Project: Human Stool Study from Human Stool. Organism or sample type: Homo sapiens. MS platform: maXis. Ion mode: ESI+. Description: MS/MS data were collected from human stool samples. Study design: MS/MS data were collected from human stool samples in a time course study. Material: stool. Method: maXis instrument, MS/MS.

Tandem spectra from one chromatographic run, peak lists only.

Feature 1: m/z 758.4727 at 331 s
msms = [
    (758.4729, 1.00),
    (133.0949, 0.13),
    (144.0856, 0.11),
    (177.1224, 0.10),
    (166.0996, 0.05),
    (188.1148, 0.05),
    (755.4628, 0.04),
    (232.1428, 0.03),
    (221.1516, 0.03),
    (756.4725, 0.03),
    (755.9673, 0.03),
    (265.1810, 0.02),
    (210.1295, 0.02),
    (117.0991, 0.02),
    (701.4382, 0.01),
    (447.1336, 0.01),
    (254.1545, 0.01),
    (178.1267, 0.01),
    (134.0966, 0.01),
    (756.9637, 0.01),
    (283.1866, 0.01),
    (175.1065, 0.01),
    (287.1657, 0.01),
    (199.1380, 0.01),
    (748.4738, 0.01),
    (124.0871, 0.01),
    (131.0788, 0.01),
    (364.2360, 0.01)
]

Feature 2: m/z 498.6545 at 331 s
msms = [
    (133.0949, 1.00),
    (177.1227, 0.69),
    (102.0746, 0.46),
    (144.0856, 0.37),
    (124.0884, 0.23),
    (349.2036, 0.20),
    (166.0996, 0.18),
    (481.2910, 0.17),
    (146.1040, 0.15),
    (437.2615, 0.15),
    (393.2336, 0.15),
    (221.1516, 0.14),
    (155.1075, 0.13),
    (496.9611, 0.11),
    (134.0981, 0.10),
    (287.1665, 0.09),
    (178.1247, 0.09),
    (168.1182, 0.09),
    (190.1299, 0.09),
    (305.1751, 0.07),
    (210.1285, 0.07),
    (175.1074, 0.06),
    (435.2438, 0.06),
    (331.1942, 0.06),
    (159.1082, 0.06),
    (222.1533, 0.06),
    (188.1137, 0.06)
]

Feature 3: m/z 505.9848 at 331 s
msms = [
    (133.0941, 1.00),
    (177.1225, 0.75),
    (144.0852, 0.42),
    (102.0747, 0.28),
    (221.1521, 0.23),
    (124.0879, 0.23),
    (166.0994, 0.22),
    (174.0815, 0.21),
    (152.0701, 0.14),
    (155.1086, 0.13),
    (146.1021, 0.12),
    (188.1149, 0.12),
    (210.1273, 0.12),
    (349.2052, 0.09),
    (137.0721, 0.09),
    (196.0948, 0.08),
    (240.1272, 0.08),
    (199.1064, 0.08),
    (138.0391, 0.07),
    (437.2594, 0.07),
    (139.0613, 0.07),
    (207.0667, 0.07),
    (189.0529, 0.07),
    (243.1340, 0.06),
    (117.0993, 0.06),
    (134.0959, 0.06)
]

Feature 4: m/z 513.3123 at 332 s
msms = [
    (133.0944, 1.00),
    (513.3120, 0.86),
    (177.1227, 0.77),
    (511.3058, 0.46),
    (144.0851, 0.36),
    (166.0997, 0.33),
    (102.0747, 0.32),
    (188.1144, 0.25),
    (124.0881, 0.19),
    (233.0824, 0.18),
    (221.1504, 0.17),
    (146.1025, 0.16),
    (437.2610, 0.13),
    (349.2054, 0.12),
    (138.0406, 0.12),
    (155.1090, 0.12),
    (277.1106, 0.11),
    (393.2295, 0.11),
    (481.2875, 0.10),
    (160.0556, 0.09),
    (207.0663, 0.09),
    (189.0544, 0.09),
    (347.1865, 0.08)
]

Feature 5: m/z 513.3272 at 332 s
msms = [
    (133.0945, 1.00),
    (177.1227, 0.71),
    (144.0860, 0.38),
    (102.0751, 0.37),
    (124.0884, 0.31),
    (146.1023, 0.24),
    (166.0994, 0.20),
    (221.1508, 0.17),
    (511.3066, 0.15),
    (393.2311, 0.15),
    (481.2890, 0.14),
    (437.2614, 0.14),
    (305.1726, 0.11),
    (349.2046, 0.11),
    (155.1068, 0.10),
    (134.0979, 0.08),
    (178.1269, 0.07),
    (419.2499, 0.06),
    (168.1173, 0.06),
    (233.0814, 0.06),
    (287.1634, 0.05),
    (131.0785, 0.05),
    (375.2218, 0.05),
    (199.1363, 0.05)
]

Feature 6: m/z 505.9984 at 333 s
msms = [
    (133.0945, 1.00),
    (177.1229, 0.41),
    (102.0747, 0.38),
    (124.0888, 0.28),
    (144.0865, 0.15),
    (146.1031, 0.13),
    (155.1080, 0.13),
    (221.1515, 0.06),
    (175.1065, 0.05),
    (166.1008, 0.05),
    (131.0771, 0.05),
    (152.0701, 0.05)
]

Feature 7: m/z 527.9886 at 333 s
msms = [
    (527.9884, 1.00),
    (526.3173, 0.60),
    (525.9835, 0.46),
    (133.0945, 0.31),
    (144.0853, 0.29),
    (177.1230, 0.28),
    (166.0992, 0.14),
    (188.1146, 0.11),
    (233.0832, 0.10),
    (221.1509, 0.08),
    (102.0751, 0.08),
    (160.0562, 0.07),
    (145.0257, 0.06),
    (277.1129, 0.06),
    (525.3180, 0.06),
    (189.0548, 0.06),
    (182.0677, 0.06),
    (251.0954, 0.06),
    (207.0645, 0.06),
    (511.2993, 0.05),
    (124.0889, 0.05),
    (134.0988, 0.05)
]

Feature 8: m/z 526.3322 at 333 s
msms = [
    (133.0946, 1.00),
    (177.1232, 0.70),
    (144.0853, 0.68),
    (166.0999, 0.42),
    (188.1140, 0.24),
    (277.1121, 0.22),
    (233.0843, 0.21),
    (221.1515, 0.20),
    (196.0965, 0.17),
    (102.0744, 0.17),
    (138.0414, 0.14),
    (218.1123, 0.14),
    (160.0558, 0.13),
    (481.2905, 0.12),
    (251.0945, 0.11),
    (189.0539, 0.11),
    (124.0876, 0.10),
    (174.0816, 0.10),
    (210.1271, 0.10),
    (146.1023, 0.10)
]

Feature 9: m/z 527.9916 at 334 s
msms = [
    (527.9900, 1.00),
    (177.1221, 0.55),
    (133.0946, 0.49),
    (144.0863, 0.37),
    (526.3176, 0.35),
    (525.9815, 0.29),
    (166.0998, 0.20),
    (102.0738, 0.14),
    (221.1515, 0.12),
    (188.1136, 0.11),
    (124.0879, 0.10),
    (481.2920, 0.09),
    (138.0416, 0.09),
    (525.3218, 0.09),
    (146.1030, 0.08),
    (277.1125, 0.08),
    (233.0833, 0.07),
    (349.2055, 0.07),
    (155.1064, 0.07),
    (393.2344, 0.07),
    (178.1255, 0.07),
    (160.0550, 0.06),
    (437.2588, 0.06),
    (243.1310, 0.06),
    (435.2471, 0.06),
    (134.0982, 0.05),
    (175.1071, 0.05)
]

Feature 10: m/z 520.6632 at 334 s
msms = [
    (133.0944, 1.00),
    (177.1233, 0.68),
    (102.0750, 0.38),
    (124.0880, 0.23),
    (144.0865, 0.23),
    (155.1078, 0.21),
    (166.1001, 0.19),
    (146.1026, 0.17),
    (221.1508, 0.12),
    (188.1121, 0.11),
    (174.0822, 0.09),
    (134.0976, 0.08),
    (175.1043, 0.07),
    (131.0759, 0.07),
    (196.0982, 0.06),
    (393.2341, 0.06),
    (152.0688, 0.06),
    (168.1177, 0.06),
    (178.1262, 0.05),
    (232.1443, 0.05),
    (233.0833, 0.04),
    (437.2585, 0.04),
    (139.0616, 0.04)
]

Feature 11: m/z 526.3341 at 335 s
msms = [
    (133.0944, 1.00),
    (177.1226, 0.75),
    (124.0886, 0.45),
    (144.0858, 0.37),
    (102.0743, 0.36),
    (146.1022, 0.23),
    (221.1514, 0.19),
    (166.0995, 0.16),
    (349.2017, 0.12),
    (393.2322, 0.11),
    (481.2923, 0.10),
    (437.2621, 0.10),
    (155.1076, 0.10),
    (134.0984, 0.08),
    (168.1157, 0.08),
    (188.1136, 0.07),
    (199.1048, 0.07),
    (175.1071, 0.07),
    (117.0998, 0.07),
    (138.0419, 0.07),
    (178.1253, 0.06),
    (265.1792, 0.06),
    (277.1122, 0.05),
    (305.1750, 0.05),
    (131.0775, 0.05)
]

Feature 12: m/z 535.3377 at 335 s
msms = [
    (133.0944, 1.00),
    (177.1228, 0.69),
    (144.0858, 0.53),
    (166.0999, 0.33),
    (221.1512, 0.18),
    (102.0751, 0.18),
    (188.1145, 0.17),
    (174.0826, 0.14),
    (124.0884, 0.12),
    (196.0976, 0.11),
    (152.0687, 0.10),
    (139.0595, 0.09),
    (210.1289, 0.08),
    (155.1080, 0.07),
    (146.1021, 0.07),
    (437.2575, 0.07),
    (199.1048, 0.07),
    (160.0549, 0.07),
    (525.3188, 0.06),
    (265.1776, 0.06),
    (178.1271, 0.06),
    (189.0530, 0.06),
    (243.1359, 0.06),
    (232.1419, 0.06),
    (287.1623, 0.06),
    (233.0834, 0.06)
]

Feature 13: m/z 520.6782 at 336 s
msms = [
    (133.0943, 1.00),
    (102.0744, 0.52),
    (177.1227, 0.51),
    (124.0888, 0.35),
    (155.1085, 0.18),
    (146.1025, 0.15),
    (221.1517, 0.11),
    (144.0876, 0.08),
    (175.1054, 0.07),
    (134.0975, 0.06),
    (166.1000, 0.06),
    (131.0784, 0.05),
    (117.0993, 0.05),
    (115.0819, 0.05)
]

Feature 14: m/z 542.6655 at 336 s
msms = [
    (542.6645, 1.00),
    (133.0940, 0.43),
    (540.9954, 0.35),
    (177.1221, 0.27),
    (540.6583, 0.27),
    (144.0848, 0.26),
    (166.0993, 0.15),
    (102.0744, 0.12),
    (221.1510, 0.11),
    (124.0878, 0.10),
    (188.1137, 0.09),
    (210.1266, 0.07),
    (393.2311, 0.06),
    (146.1032, 0.06),
    (138.0415, 0.06),
    (233.0832, 0.06),
    (232.1414, 0.05),
    (437.2609, 0.05),
    (134.0985, 0.05),
    (277.1123, 0.05),
    (218.1165, 0.05),
    (481.2912, 0.04),
    (525.3180, 0.04)
]

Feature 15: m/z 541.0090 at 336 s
msms = [
    (133.0942, 1.00),
    (177.1223, 0.77),
    (144.0852, 0.57),
    (166.0999, 0.38),
    (221.1512, 0.29),
    (124.0888, 0.25),
    (146.1024, 0.24),
    (102.0746, 0.18),
    (188.1149, 0.14),
    (174.0825, 0.11),
    (287.1626, 0.11),
    (437.2613, 0.10),
    (233.0825, 0.10),
    (155.1063, 0.10),
    (525.3198, 0.09),
    (134.0961, 0.09),
    (178.1272, 0.08),
    (196.0993, 0.08),
    (349.2031, 0.08),
    (210.1295, 0.07),
    (218.1135, 0.07),
    (526.3170, 0.07)
]

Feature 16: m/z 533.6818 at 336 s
msms = [
    (133.0943, 1.00),
    (177.1219, 0.64),
    (102.0742, 0.49),
    (124.0882, 0.31),
    (144.0852, 0.29),
    (146.1019, 0.23),
    (166.0995, 0.19),
    (221.1517, 0.15),
    (155.1079, 0.14),
    (188.1150, 0.08),
    (210.1277, 0.07),
    (525.3171, 0.06),
    (134.0969, 0.06),
    (196.0955, 0.06),
    (131.0732, 0.06),
    (175.1056, 0.06),
    (199.1069, 0.05),
    (174.0834, 0.05),
    (437.2614, 0.05),
    (168.1164, 0.05),
    (178.1272, 0.04),
    (117.0979, 0.04),
    (137.0713, 0.04),
    (233.0821, 0.04)
]

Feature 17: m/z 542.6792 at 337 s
msms = [
    (133.0938, 1.00),
    (177.1222, 0.61),
    (102.0740, 0.30),
    (144.0854, 0.28),
    (124.0878, 0.26),
    (166.1002, 0.17),
    (146.1028, 0.16),
    (221.1499, 0.15),
    (540.9910, 0.13),
    (540.6562, 0.13),
    (437.2600, 0.12),
    (393.2310, 0.11),
    (155.1070, 0.11),
    (481.2858, 0.10),
    (349.2021, 0.08),
    (168.1165, 0.08),
    (525.3177, 0.07),
    (134.0972, 0.07),
    (175.1049, 0.06),
    (188.1135, 0.06),
    (178.1252, 0.05),
    (199.1046, 0.05),
    (331.1879, 0.05),
    (287.1622, 0.05),
    (131.0763, 0.05),
    (111.0795, 0.05),
    (199.1367, 0.05),
    (305.1720, 0.04)
]

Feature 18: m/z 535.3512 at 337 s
msms = [
    (133.0938, 1.00),
    (102.0743, 0.51),
    (177.1217, 0.51),
    (124.0880, 0.33),
    (155.1083, 0.16),
    (146.1020, 0.13),
    (144.0857, 0.10),
    (221.1507, 0.08),
    (166.0992, 0.07),
    (111.0799, 0.06),
    (175.1075, 0.05),
    (134.0962, 0.05),
    (113.0673, 0.04),
    (178.1253, 0.04),
    (152.0692, 0.04)
]

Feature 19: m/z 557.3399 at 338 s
msms = [
    (557.3390, 1.00),
    (555.6680, 0.36),
    (555.3319, 0.28),
    (133.0938, 0.26),
    (177.1222, 0.20),
    (144.0851, 0.19),
    (166.0992, 0.16),
    (188.1138, 0.12),
    (221.1498, 0.08),
    (210.1275, 0.06),
    (232.1402, 0.05),
    (233.0826, 0.05),
    (124.0873, 0.05),
    (138.0418, 0.05),
    (277.1118, 0.04),
    (102.0754, 0.04),
    (160.0553, 0.04),
    (540.6575, 0.03),
    (437.2609, 0.03),
    (331.1884, 0.03),
    (265.1783, 0.03)
]

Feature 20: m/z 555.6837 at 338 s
msms = [
    (133.0937, 1.00),
    (177.1218, 0.75),
    (144.0855, 0.67),
    (166.0998, 0.52),
    (188.1140, 0.25),
    (221.1508, 0.21),
    (210.1264, 0.21),
    (124.0890, 0.16),
    (146.1001, 0.16),
    (232.1425, 0.14),
    (437.2577, 0.13),
    (174.0810, 0.13),
    (233.0831, 0.13),
    (138.0408, 0.12),
    (134.0981, 0.12),
    (196.0983, 0.11),
    (481.2861, 0.10),
    (277.1095, 0.09)
]

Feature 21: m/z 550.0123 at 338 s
msms = [
    (133.0940, 1.00),
    (177.1219, 0.71),
    (144.0858, 0.57),
    (166.0996, 0.33),
    (221.1510, 0.23),
    (188.1140, 0.23),
    (102.0744, 0.22),
    (124.0881, 0.21),
    (196.0980, 0.11),
    (146.1023, 0.11),
    (174.0825, 0.11),
    (210.1280, 0.09),
    (134.0961, 0.09),
    (152.0667, 0.08),
    (525.3170, 0.08),
    (155.1088, 0.07),
    (233.0826, 0.07),
    (481.2854, 0.07),
    (331.1934, 0.06),
    (175.1044, 0.06),
    (199.1061, 0.06),
    (265.1779, 0.06),
    (232.1422, 0.06),
    (393.2305, 0.05),
    (122.0713, 0.05),
    (131.0753, 0.05),
    (375.2199, 0.05)
]

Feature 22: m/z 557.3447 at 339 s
msms = [
    (557.3380, 1.00),
    (133.0932, 0.89),
    (177.1218, 0.62),
    (144.0848, 0.39),
    (555.6650, 0.32),
    (102.0744, 0.29),
    (166.0986, 0.27),
    (555.3314, 0.23),
    (221.1503, 0.21),
    (188.1121, 0.17),
    (124.0879, 0.16),
    (146.1018, 0.15),
    (393.2279, 0.10),
    (349.2032, 0.09),
    (155.1072, 0.08),
    (175.1060, 0.08),
    (168.1150, 0.08),
    (210.1261, 0.07),
    (437.2569, 0.07),
    (131.0768, 0.07),
    (178.1261, 0.07),
    (525.3121, 0.06),
    (233.0811, 0.06),
    (481.2879, 0.06),
    (190.1288, 0.05),
    (117.1000, 0.05),
    (391.2112, 0.05)
]

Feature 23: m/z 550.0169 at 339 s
msms = [
    (133.0936, 1.00),
    (177.1212, 0.49),
    (102.0739, 0.34),
    (124.0875, 0.21),
    (155.1075, 0.18),
    (144.0844, 0.17),
    (146.1020, 0.15),
    (166.0983, 0.13),
    (221.1500, 0.11),
    (134.0968, 0.08),
    (152.0690, 0.07),
    (175.1055, 0.06),
    (178.1237, 0.05),
    (188.1125, 0.05),
    (131.0765, 0.05),
    (196.0950, 0.04)
]

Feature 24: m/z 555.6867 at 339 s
msms = [
    (133.0934, 1.00),
    (177.1215, 0.84),
    (102.0741, 0.44),
    (144.0850, 0.31),
    (124.0877, 0.31),
    (166.0987, 0.26),
    (146.1019, 0.26),
    (221.1506, 0.20),
    (155.1079, 0.18),
    (168.1163, 0.12),
    (437.2582, 0.12),
    (525.3150, 0.11),
    (349.2004, 0.10),
    (393.2312, 0.09),
    (481.2845, 0.09),
    (175.1064, 0.08),
    (188.1131, 0.07),
    (134.0973, 0.07),
    (178.1258, 0.06),
    (199.1038, 0.06),
    (190.1309, 0.06),
    (210.1280, 0.05),
    (131.0759, 0.05),
    (265.1791, 0.05),
    (305.1736, 0.05)
]

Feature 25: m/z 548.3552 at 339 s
msms = [
    (133.0935, 1.00),
    (102.0738, 0.52),
    (177.1220, 0.39),
    (124.0882, 0.29),
    (146.1021, 0.18),
    (155.1069, 0.16),
    (144.0844, 0.13),
    (221.1501, 0.09),
    (166.0989, 0.07),
    (134.0959, 0.06),
    (131.0771, 0.06),
    (168.1166, 0.05),
    (117.0979, 0.05),
    (188.1131, 0.05),
    (159.1080, 0.04),
    (199.1367, 0.04)
]

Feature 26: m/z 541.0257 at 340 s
msms = [
    (133.0938, 1.00),
    (177.1212, 0.67),
    (144.0849, 0.39),
    (102.0733, 0.35),
    (124.0877, 0.26),
    (146.1010, 0.25),
    (166.0989, 0.21),
    (221.1487, 0.20),
    (178.1251, 0.12),
    (481.2837, 0.11),
    (175.1062, 0.11),
    (131.0769, 0.10),
    (111.0796, 0.09),
    (525.3147, 0.08),
    (188.1115, 0.08),
    (437.2583, 0.08),
    (349.1985, 0.07),
    (393.2255, 0.07),
    (113.0643, 0.07),
    (134.0967, 0.07),
    (117.0964, 0.06),
    (138.0416, 0.06),
    (155.1065, 0.06),
    (190.1312, 0.06),
    (419.2502, 0.06),
    (331.1909, 0.06),
    (526.3193, 0.06)
]

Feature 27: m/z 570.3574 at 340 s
msms = [
    (133.0926, 1.00),
    (177.1204, 0.74),
    (144.0842, 0.55),
    (166.0981, 0.43),
    (188.1120, 0.24),
    (221.1490, 0.20),
    (102.0735, 0.15),
    (233.0814, 0.15),
    (210.1257, 0.14),
    (124.0884, 0.12),
    (146.1002, 0.11),
    (178.1248, 0.10),
    (138.0405, 0.10),
    (232.1394, 0.09),
    (277.1111, 0.09),
    (349.2000, 0.08),
    (196.0950, 0.08),
    (463.2728, 0.08),
    (525.3140, 0.08),
    (287.1596, 0.08),
    (131.0737, 0.07),
    (199.1037, 0.07)
]

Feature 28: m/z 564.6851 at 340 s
msms = [
    (133.0928, 1.00),
    (177.1209, 0.79),
    (144.0843, 0.46),
    (102.0737, 0.31),
    (166.0986, 0.28),
    (124.0875, 0.28),
    (221.1488, 0.22),
    (146.1019, 0.20),
    (188.1108, 0.14),
    (155.1064, 0.14),
    (134.0951, 0.09),
    (137.0702, 0.07),
    (393.2261, 0.07),
    (152.0664, 0.06),
    (131.0676, 0.06),
    (111.0802, 0.06),
    (525.3141, 0.06),
    (178.1243, 0.06),
    (175.1030, 0.06),
    (168.1156, 0.06),
    (174.0813, 0.06),
    (210.1262, 0.06),
    (147.0475, 0.06),
    (232.1411, 0.05),
    (196.0947, 0.05)
]

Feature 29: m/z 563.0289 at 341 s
msms = [
    (133.0937, 1.00),
    (177.1211, 0.55),
    (102.0735, 0.38),
    (124.0874, 0.28),
    (144.0851, 0.28),
    (155.1067, 0.16),
    (166.0983, 0.14),
    (221.1495, 0.13),
    (188.1124, 0.12),
    (146.1011, 0.10),
    (134.0970, 0.08),
    (174.0808, 0.07),
    (168.1145, 0.06),
    (178.1241, 0.06),
    (111.0801, 0.05),
    (175.1042, 0.04),
    (137.0700, 0.04),
    (232.1400, 0.04),
    (117.0975, 0.04)
]

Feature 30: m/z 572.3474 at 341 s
msms = [
    (133.0929, 1.00),
    (572.3458, 0.83),
    (177.1209, 0.71),
    (144.0841, 0.55),
    (166.0988, 0.33),
    (124.0873, 0.32),
    (221.1490, 0.28),
    (102.0744, 0.26),
    (146.1010, 0.24),
    (570.3411, 0.19),
    (570.6758, 0.17),
    (570.0056, 0.17),
    (188.1123, 0.15),
    (437.2573, 0.12),
    (569.3406, 0.11),
    (393.2281, 0.11),
    (525.3149, 0.09),
    (134.0952, 0.09),
    (349.1996, 0.08),
    (155.1069, 0.08),
    (210.1260, 0.08),
    (178.1242, 0.07),
    (265.1785, 0.07),
    (481.2855, 0.07),
    (199.1355, 0.07),
    (131.0767, 0.06),
    (199.1041, 0.06)
]
